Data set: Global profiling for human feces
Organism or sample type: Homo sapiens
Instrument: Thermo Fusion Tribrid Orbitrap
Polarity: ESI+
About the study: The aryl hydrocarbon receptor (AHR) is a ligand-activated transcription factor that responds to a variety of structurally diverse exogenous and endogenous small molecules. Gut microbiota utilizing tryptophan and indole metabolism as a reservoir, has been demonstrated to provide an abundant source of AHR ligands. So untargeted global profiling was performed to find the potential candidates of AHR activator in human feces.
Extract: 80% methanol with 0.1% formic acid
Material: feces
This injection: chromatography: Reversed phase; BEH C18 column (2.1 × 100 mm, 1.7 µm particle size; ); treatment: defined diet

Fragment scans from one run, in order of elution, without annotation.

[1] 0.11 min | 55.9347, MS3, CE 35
m/z: 52.8629, 53.9487, 55.9345
I(rel): 88, 67, 999

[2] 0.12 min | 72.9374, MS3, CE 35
m/z: 53.3412, 55.9348, 72.9374
I(rel): 119, 487, 999

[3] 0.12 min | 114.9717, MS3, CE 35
m/z: 55.9347, 69.7220, 84.9876, 106.5181
I(rel): 999, 596, 505, 554

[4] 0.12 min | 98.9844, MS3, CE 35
m/z: 88.4229, 98.9844
I(rel): 437, 999

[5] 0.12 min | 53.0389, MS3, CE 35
m/z: 52.0423
I(rel): 999

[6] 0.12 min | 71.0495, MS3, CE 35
m/z: 66.6076
I(rel): 999

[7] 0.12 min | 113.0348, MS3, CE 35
m/z: 69.7043, 104.1364
I(rel): 859, 999

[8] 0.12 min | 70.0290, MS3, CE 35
m/z: 50.3752, 52.1654, 53.4592, 54.4202, 54.6357, 55.0181, 55.9502, 56.1677, 56.4215, 56.8652, 60.0289, 63.7508, 66.5972, 70.0292
I(rel): 340, 351, 336, 376, 307, 332, 383, 337, 277, 311, 318, 340, 311, 999

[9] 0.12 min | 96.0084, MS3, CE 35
m/z: 54.5362, 67.9574, 94.0774, 96.0077
I(rel): 588, 605, 619, 999

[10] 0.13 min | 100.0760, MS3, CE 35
m/z: 55.0545, 56.0498, 72.0810, 82.0655, 97.2658, 100.0759
I(rel): 82, 467, 74, 85, 31, 999

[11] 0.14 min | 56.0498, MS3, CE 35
m/z: 52.0250, 52.2184, 56.0497
I(rel): 134, 122, 999

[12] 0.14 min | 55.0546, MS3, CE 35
m/z: 51.9800, 52.9963, 53.2621
I(rel): 999, 924, 887

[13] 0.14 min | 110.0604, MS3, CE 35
m/z: 50.2197, 53.3551, 54.9673, 55.0272, 55.6871, 56.3954, 56.7270, 62.8183, 64.3041, 68.7228, 68.8976, 71.7126, 74.0090, 76.2559, 77.4915, 82.0660, 84.0669, 89.3842, 94.5524, 95.3397, 107.4806, 110.0605
I(rel): 212, 208, 225, 175, 177, 236, 186, 222, 179, 202, 186, 216, 176, 216, 221, 220, 209, 180, 225, 198, 169, 999

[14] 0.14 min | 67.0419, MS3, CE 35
m/z: 67.0419, 67.2781
I(rel): 999, 736

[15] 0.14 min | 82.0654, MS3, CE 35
m/z: 80.7641, 82.0659
I(rel): 879, 999

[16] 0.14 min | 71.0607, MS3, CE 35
m/z: 55.0295, 56.0374, 71.0606
I(rel): 506, 418, 999

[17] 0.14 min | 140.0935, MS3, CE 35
m/z: 70.0403, 71.0607, 140.0932
I(rel): 479, 637, 999

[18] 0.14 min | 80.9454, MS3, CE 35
m/z: 54.0343, 58.1282, 63.9423, 80.9454
I(rel): 226, 159, 780, 999

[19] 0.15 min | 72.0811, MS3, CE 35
m/z: 55.0546, 56.0496, 57.0575, 65.2025, 70.0657, 72.0809
I(rel): 150, 114, 250, 50, 189, 999

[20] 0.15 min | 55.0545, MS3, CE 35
m/z: 51.8726, 53.1526, 53.5349
I(rel): 996, 925, 999

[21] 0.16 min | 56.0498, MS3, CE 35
m/z: 53.1535, 56.0501
I(rel): 311, 999

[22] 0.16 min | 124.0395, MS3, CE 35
m/z: 53.0391, 78.0340, 80.0496, 96.0447, 124.0395
I(rel): 62, 287, 483, 115, 999

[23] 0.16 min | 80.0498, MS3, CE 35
m/z: 51.0232, 52.2327, 53.0388, 63.4680, 73.6450, 80.0497
I(rel): 17, 19, 185, 18, 19, 999

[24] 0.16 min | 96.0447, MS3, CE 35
m/z: 68.0495, 78.0338, 96.0445
I(rel): 76, 173, 999

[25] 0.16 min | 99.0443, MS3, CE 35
m/z: 53.0390, 60.7291
I(rel): 999, 774

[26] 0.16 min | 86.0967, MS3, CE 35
m/z: 86.0972
I(rel): 999

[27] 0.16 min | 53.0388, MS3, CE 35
m/z: 51.0460
I(rel): 999

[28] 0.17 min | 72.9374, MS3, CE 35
m/z: 55.9345, 72.9374
I(rel): 508, 999

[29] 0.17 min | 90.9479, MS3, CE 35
m/z: 55.8963, 72.9371, 81.0631
I(rel): 676, 999, 601

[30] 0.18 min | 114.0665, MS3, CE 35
m/z: 50.9756, 66.2074, 73.0124
I(rel): 829, 933, 999

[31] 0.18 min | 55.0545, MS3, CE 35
m/z: 50.7235, 51.4864
I(rel): 999, 804

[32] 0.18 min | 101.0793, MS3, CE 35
m/z: 98.5196, 98.5345, 101.0796
I(rel): 617, 687, 999

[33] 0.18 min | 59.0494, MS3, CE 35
m/z: 53.8062, 54.8637, 55.0536, 55.1673, 56.6127
I(rel): 972, 790, 779, 999, 823

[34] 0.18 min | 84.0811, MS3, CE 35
m/z: 55.0545, 56.0497, 69.0581, 82.0654, 84.0810
I(rel): 44, 400, 32, 90, 999

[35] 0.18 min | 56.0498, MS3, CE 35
m/z: 52.4215, 53.2421
I(rel): 999, 944

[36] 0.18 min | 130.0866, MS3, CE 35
m/z: 52.6921, 84.0811
I(rel): 863, 999

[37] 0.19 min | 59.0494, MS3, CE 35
m/z: 54.0004, 55.6761, 56.1077, 56.2654, 57.1101
I(rel): 849, 959, 933, 999, 876

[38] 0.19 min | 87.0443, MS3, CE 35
m/z: 51.5069, 52.5007, 54.1356, 54.3632, 58.1711, 61.8489, 66.9720, 67.1019, 71.7575, 73.6707, 75.4643, 75.6630, 81.2764, 83.2259, 84.4108
I(rel): 927, 894, 911, 818, 916, 911, 748, 882, 988, 955, 846, 828, 895, 969, 999

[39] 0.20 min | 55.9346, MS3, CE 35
m/z: 50.6419, 52.4327, 53.3162, 55.9344
I(rel): 757, 691, 767, 999

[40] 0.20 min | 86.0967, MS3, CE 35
m/z: 51.5299, 86.0966
I(rel): 779, 999

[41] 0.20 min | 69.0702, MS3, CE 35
m/z: 51.3400, 51.7454, 51.9523, 52.1497, 52.4839, 52.9253, 57.2394, 59.8927, 61.2611, 64.5080, 64.5343
I(rel): 699, 886, 837, 874, 828, 716, 999, 821, 633, 814, 768

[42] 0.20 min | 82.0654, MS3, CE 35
m/z: 55.0545, 67.0419, 82.0649
I(rel): 999, 447, 680

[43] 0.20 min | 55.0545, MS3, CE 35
m/z: 51.7274
I(rel): 999

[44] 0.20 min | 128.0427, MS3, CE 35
m/z: 62.9003, 64.8424, 66.0968, 85.0077, 128.0426
I(rel): 196, 201, 202, 233, 999

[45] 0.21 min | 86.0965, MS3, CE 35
m/z: 58.9904, 71.1057, 75.4433, 76.0092, 81.8856
I(rel): 843, 950, 999, 957, 875

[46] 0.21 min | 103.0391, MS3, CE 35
m/z: 70.2082
I(rel): 999

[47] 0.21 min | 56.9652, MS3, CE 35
m/z: 50.9138, 53.9995, 54.3233, 54.9240, 55.3106, 56.9652
I(rel): 905, 952, 997, 827, 951, 999

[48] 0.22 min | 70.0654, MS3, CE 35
m/z: 50.3353, 55.9217, 58.4635, 58.9134, 63.4201, 64.5050, 68.4152, 68.5178, 70.0654
I(rel): 57, 73, 60, 60, 53, 67, 64, 58, 999

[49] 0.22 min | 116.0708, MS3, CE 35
m/z: 52.2062, 52.9719, 53.6239, 53.6983, 54.4441, 55.8321, 58.5436, 61.1844, 61.2002, 61.6339, 71.4505, 79.9582, 82.0853, 83.2649, 94.5356, 100.1943, 108.1562, 108.1752, 111.1675
I(rel): 789, 740, 881, 781, 761, 919, 756, 821, 761, 854, 813, 914, 941, 773, 803, 999, 786, 898, 905

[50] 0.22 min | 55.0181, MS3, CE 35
m/z: 50.0649, 53.1753, 53.3873, 53.4052
I(rel): 913, 899, 978, 999

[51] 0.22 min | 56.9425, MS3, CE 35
m/z: 55.9347, 56.9423
I(rel): 999, 739

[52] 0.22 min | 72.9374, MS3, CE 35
m/z: 50.4770, 55.9348, 72.9374
I(rel): 233, 376, 999

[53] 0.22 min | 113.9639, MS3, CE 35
m/z: 72.9378, 95.8036
I(rel): 999, 237

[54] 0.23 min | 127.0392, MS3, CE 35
m/z: 53.0388, 55.0182, 55.5855, 62.6435, 109.0279, 127.0391
I(rel): 96, 34, 16, 19, 86, 999

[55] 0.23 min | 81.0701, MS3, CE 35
m/z: 53.0388, 71.6983, 74.4798, 79.0545, 81.0703
I(rel): 999, 129, 122, 863, 562

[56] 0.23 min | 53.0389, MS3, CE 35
m/z: 51.0232, 53.0389
I(rel): 999, 760

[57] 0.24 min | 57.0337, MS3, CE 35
m/z: 50.0374, 50.2692, 51.5341, 53.8133
I(rel): 797, 911, 875, 999

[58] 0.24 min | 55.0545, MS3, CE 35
m/z: 50.9510, 51.0557, 53.1467
I(rel): 948, 999, 988

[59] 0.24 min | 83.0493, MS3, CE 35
m/z: 51.0640, 52.0658, 53.6536, 57.0246, 60.9022, 63.0053, 65.5385, 67.5791, 68.0420, 69.5210, 71.1261, 75.9862, 76.5926
I(rel): 920, 840, 845, 999, 664, 824, 764, 765, 724, 898, 962, 757, 873

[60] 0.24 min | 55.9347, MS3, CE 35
m/z: 50.4362, 50.7145, 51.1696, 52.5218, 53.4806, 55.9345
I(rel): 103, 85, 86, 76, 88, 999

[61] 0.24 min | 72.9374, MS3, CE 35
m/z: 51.8038, 55.9347, 72.9373
I(rel): 115, 330, 999

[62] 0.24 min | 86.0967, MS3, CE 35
m/z: 60.6372, 73.4326, 80.3206, 86.0971
I(rel): 364, 333, 420, 999

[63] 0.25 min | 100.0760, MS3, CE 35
m/z: 55.0552, 56.0498, 82.0663, 84.1913, 100.0759
I(rel): 84, 463, 107, 37, 999
